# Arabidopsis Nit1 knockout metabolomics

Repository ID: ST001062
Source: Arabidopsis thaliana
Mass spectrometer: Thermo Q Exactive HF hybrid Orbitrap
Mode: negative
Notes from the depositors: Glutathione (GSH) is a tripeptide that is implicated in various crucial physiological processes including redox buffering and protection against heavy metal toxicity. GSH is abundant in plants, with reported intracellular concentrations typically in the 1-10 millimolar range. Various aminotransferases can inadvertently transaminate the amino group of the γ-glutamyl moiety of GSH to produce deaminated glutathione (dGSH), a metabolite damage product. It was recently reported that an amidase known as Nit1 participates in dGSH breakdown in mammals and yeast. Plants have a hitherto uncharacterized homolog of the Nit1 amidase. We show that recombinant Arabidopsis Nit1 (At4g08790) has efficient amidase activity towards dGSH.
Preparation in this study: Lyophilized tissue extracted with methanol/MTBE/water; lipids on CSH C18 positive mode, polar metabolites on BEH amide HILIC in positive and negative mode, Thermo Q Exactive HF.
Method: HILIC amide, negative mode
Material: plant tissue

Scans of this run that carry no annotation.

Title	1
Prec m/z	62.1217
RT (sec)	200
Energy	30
#mass/charge	rel. int.
61.9870	100

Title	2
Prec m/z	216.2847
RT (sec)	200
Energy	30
#mass/charge	rel. int.
124.8900	100
188.8937	60
61.9868	54
100.0533	42
192.9001	41
65.9785	40

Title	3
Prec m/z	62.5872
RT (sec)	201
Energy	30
#mass/charge	rel. int.
61.9869	100
62.9839	3
62.9910	1

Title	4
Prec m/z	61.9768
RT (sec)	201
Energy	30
#mass/charge	rel. int.
61.9870	100

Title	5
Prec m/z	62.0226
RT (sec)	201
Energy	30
#mass/charge	rel. int.
61.9870	100

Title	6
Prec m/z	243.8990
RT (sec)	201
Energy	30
#mass/charge	rel. int.
61.9870	100
243.8993	49
197.9059	45

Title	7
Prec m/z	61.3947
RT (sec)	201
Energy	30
#mass/charge	rel. int.
61.3961	100
61.8513	76
61.8552	40
61.5799	34

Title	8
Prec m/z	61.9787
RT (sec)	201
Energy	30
#mass/charge	rel. int.
61.9870	100

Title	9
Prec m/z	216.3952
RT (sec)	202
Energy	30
#mass/charge	rel. int.
188.8948	100
82.8723	26
150.8710	26
117.0155	24
189.0071	24

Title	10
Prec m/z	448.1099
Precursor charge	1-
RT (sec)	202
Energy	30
#mass/charge	rel. int.
61.9870	100
63.9913	16

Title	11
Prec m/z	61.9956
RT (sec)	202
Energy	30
#mass/charge	rel. int.
61.9870	100

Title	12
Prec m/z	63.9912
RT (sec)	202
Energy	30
#mass/charge	rel. int.
63.9913	100

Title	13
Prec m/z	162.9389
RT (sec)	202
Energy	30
#mass/charge	rel. int.
61.9870	100
116.9197	8

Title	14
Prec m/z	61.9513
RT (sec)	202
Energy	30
#mass/charge	rel. int.
61.9870	100

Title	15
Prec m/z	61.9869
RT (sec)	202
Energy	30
#mass/charge	rel. int.
61.9870	100

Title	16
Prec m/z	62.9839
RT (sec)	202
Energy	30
#mass/charge	rel. int.
62.9841	100
62.9910	31

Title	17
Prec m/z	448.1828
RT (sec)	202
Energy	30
#mass/charge	rel. int.
61.9870	100

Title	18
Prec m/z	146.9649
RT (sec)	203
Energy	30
#mass/charge	rel. int.
61.9870	100

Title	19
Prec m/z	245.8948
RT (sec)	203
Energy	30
#mass/charge	rel. int.
61.9870	100
245.8947	53
199.9012	43

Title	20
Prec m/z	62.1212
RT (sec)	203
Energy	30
#mass/charge	rel. int.
61.9870	100

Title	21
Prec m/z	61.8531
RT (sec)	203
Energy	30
#mass/charge	rel. int.
61.9870	100

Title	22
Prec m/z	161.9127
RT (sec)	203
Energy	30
#mass/charge	rel. int.
115.9195	100
161.9128	32
61.9870	4

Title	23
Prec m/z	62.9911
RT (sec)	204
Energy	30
#mass/charge	rel. int.
62.9841	100
62.9909	31

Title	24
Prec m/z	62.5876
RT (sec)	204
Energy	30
#mass/charge	rel. int.
61.9869	100
62.9839	3
62.9910	1

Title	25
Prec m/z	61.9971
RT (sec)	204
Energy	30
#mass/charge	rel. int.
61.9870	100

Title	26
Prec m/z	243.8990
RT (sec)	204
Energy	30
#mass/charge	rel. int.
61.9870	100
243.8993	48
197.9059	47

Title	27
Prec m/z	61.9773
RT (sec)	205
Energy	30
#mass/charge	rel. int.
61.9870	100

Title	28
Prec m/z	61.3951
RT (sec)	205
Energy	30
#mass/charge	rel. int.
61.8536	100
61.3972	65
61.3931	64
61.5788	38
61.4203	37
61.5903	18

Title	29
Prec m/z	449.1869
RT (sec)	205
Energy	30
#mass/charge	rel. int.
61.9870	100

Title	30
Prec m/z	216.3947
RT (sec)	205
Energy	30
#mass/charge	rel. int.
188.8941	100
124.8903	28
85.0282	24
73.1075	21
108.9052	19
103.0625	18
